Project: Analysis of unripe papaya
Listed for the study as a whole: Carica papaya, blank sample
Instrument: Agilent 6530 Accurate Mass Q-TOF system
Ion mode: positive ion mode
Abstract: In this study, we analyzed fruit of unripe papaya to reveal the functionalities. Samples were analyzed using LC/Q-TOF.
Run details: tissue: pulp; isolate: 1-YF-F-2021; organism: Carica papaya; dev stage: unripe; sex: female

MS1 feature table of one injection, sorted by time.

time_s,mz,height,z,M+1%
232,128.952,1.7e3,-,-
234,149.953,3.2e3,-,-
234,125.986,3.5e3,-,-
235,152.037,1.7e3,-,-
236,203.051,1.8e3,-,-
238,127.026,5.3e3,-,-
239,182.979,1.9e3,-,-
240,168.050,3.2e3,-,-
240,143.002,2.5e3,-,-
243,149.953,2.4e3,-,-
243,158.003,2.7e3,-,-
244,125.986,3.3e3,-,-
245,130.966,2.2e3,-,-
246,158.000,2.5e3,-,-
247,143.000,2.3e3,-,-
248,112.006,2.1e3,-,-
250,203.052,1.7e3,-,-
252,180.138,1.6e3,-,-
252,182.982,2.0e3,-,-
253,125.987,3.6e3,-,-
254,143.001,2.5e3,-,-
254,151.949,1.8e3,-,-
254,121.051,2.5e3,-,-
259,182.978,1.7e3,-,-
261,182.981,1.9e3,-,-
262,182.979,2.0e3,-,-
263,158.002,2.9e3,-,-
263,122.964,2.4e3,-,-
265,111.009,1.7e3,-,-
266,168.050,3.5e3,-,-
266,127.025,5.3e3,-,-
266,143.000,2.1e3,-,-
267,143.003,2.0e3,-,-
268,145.048,2.0e3,-,-
270,127.029,4.7e3,-,-
270,145.050,2.5e3,-,-
271,143.003,2.1e3,-,-
273,158.002,2.8e3,-,-
274,182.979,1.9e3,-,-
275,143.001,2.4e3,-,-
